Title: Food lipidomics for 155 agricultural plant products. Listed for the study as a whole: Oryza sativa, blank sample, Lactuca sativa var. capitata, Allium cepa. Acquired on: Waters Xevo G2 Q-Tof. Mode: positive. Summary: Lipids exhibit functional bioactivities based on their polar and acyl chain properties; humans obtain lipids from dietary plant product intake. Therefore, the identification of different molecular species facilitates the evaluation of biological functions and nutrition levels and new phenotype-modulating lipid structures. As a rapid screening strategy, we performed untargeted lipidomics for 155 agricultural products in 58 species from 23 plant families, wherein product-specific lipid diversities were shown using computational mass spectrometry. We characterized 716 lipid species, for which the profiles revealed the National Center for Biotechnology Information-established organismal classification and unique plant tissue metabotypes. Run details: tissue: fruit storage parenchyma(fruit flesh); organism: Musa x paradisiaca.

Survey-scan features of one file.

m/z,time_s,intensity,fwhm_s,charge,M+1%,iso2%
301.226,619,2.9e2,1,-,-,-
972.881,619,8.6e2,3,-,-,-
111.092,620,3.6e2,2,-,-,-
279.166,620,3.2e2,2,-,-,-
998.892,620,5.4e2,2,1,78,-
934.873,620,5.4e2,2,-,-,-
427.391,620,4.2e2,4,-,-,-
1015.936,620,3.2e2,3,-,-,-
974.885,620,7.5e2,2,-,-,-
139.126,620,7.1e2,3,-,-,-
207.156,621,4.3e2,2,-,-,-
973.902,621,7.2e2,5,-,-,-
1014.946,621,4.2e2,1,-,-,-
922.881,621,3.8e2,2,-,-,-
155.118,621,2.9e2,4,-,-,-
1001.904,621,2.8e2,2,-,-,-
111.096,622,7.5e2,1,-,-,-
1040.971,622,4.4e2,1,1,41,-
1039.901,622,3.5e2,2,-,-,-
428.377,622,3.9e2,3,-,-,-
199.168,622,3.3e2,8,-,-,-
427.374,622,7.1e2,5,-,-,-
209.084,622,5.9e2,1,-,-,-
1014.905,622,4.7e2,2,-,-,-
1003.948,623,3.6e2,2,-,-,-
1002.928,623,3.4e2,3,-,-,-
128.108,623,4.8e2,4,-,-,-
974.895,624,5.1e2,2,-,-,-
183.150,624,4.0e2,2,-,-,-
690.485,624,2.8e2,4,-,-,-
199.175,624,4.2e2,2,-,-,-
1001.921,624,8.0e2,2,-,-,-
167.037,624,6.7e2,2,-,-,-
151.123,624,3.4e2,3,-,-,-
716.529,624,3.3e2,3,-,-,-
1003.937,624,3.2e2,2,-,-,-
690.512,625,3.2e2,2,-,-,-
125.109,625,8.0e2,1,-,-,-
922.868,625,7.7e2,1,-,-,-
111.091,625,3.9e2,2,-,-,-
962.901,625,4.9e2,5,-,-,-
155.116,625,4.6e2,1,-,-,-
986.914,626,7.2e2,3,-,-,-
923.887,626,3.0e2,3,-,-,-
1322.240,626,2.8e2,2,-,-,-
199.169,626,5.2e2,3,-,-,-
279.164,626,4.4e2,2,-,-,-
128.107,626,5.1e2,1,-,-,-
987.900,626,4.5e2,1,-,-,-
114.092,627,2.9e2,5,-,-,-
301.221,627,5.2e2,4,-,-,-
948.900,628,4.7e2,2,-,-,-
151.120,628,3.3e2,3,-,-,-
1323.254,628,2.8e2,1,-,-,-
450.354,628,2.8e2,4,-,-,-
986.898,628,6.5e2,3,-,-,-
167.032,628,3.6e2,2,-,-,-
392.290,628,7.1e2,3,-,-,-
301.213,628,4.4e2,5,-,-,-
137.110,628,3.0e2,2,-,-,-
850.785,628,3.0e2,2,-,-,-
155.120,629,6.0e2,1,-,-,-
922.887,629,4.1e2,2,-,-,-
207.160,629,4.2e2,2,-,-,-
758.549,629,3.4e2,2,-,-,-
1321.225,629,3.0e2,2,-,-,-
987.918,630,5.2e2,4,-,-,-
303.195,630,3.5e2,2,-,-,-
338.340,630,3.2e2,3,-,-,-
188.959,630,1.1e3,8,-,-,-
171.151,630,5.5e2,5,-,-,-
209.086,630,3.9e2,1,-,-,-
1323.235,630,3.3e2,3,-,-,-
139.123,631,6.2e2,5,-,-,-
850.794,631,4.1e2,1,-,-,-
211.128,631,6.9e2,2,-,-,-
392.279,631,5.9e2,3,-,-,-
863.796,631,3.8e2,2,-,-,-
450.362,631,3.5e2,2,-,-,-
977.876,631,3.4e2,3,-,-,-
327.067,631,4.3e2,2,-,-,-
155.116,631,3.8e2,2,-,-,-
922.875,631,2.8e2,2,1,86,-
183.152,632,7.3e2,5,-,-,-
151.125,632,4.5e2,3,-,-,-
948.919,632,3.4e2,2,-,-,-
139.127,632,4.3e2,4,-,-,-
158.151,632,3.1e2,3,-,-,-
128.108,632,5.5e2,2,-,-,-
1024.919,632,3.9e2,4,-,-,-
824.744,632,2.8e2,2,-,-,-
948.895,633,4.3e2,4,-,-,-
241.206,633,3.5e2,1,-,-,-
810.754,633,2.8e2,2,-,-,-
167.036,633,4.0e2,4,-,-,-
195.143,633,3.9e2,2,-,-,-
690.508,633,3.4e2,2,-,-,-
219.175,633,3.3e2,7,-,-,-
199.176,633,3.0e2,5,-,-,-
125.107,633,8.3e2,3,-,-,-
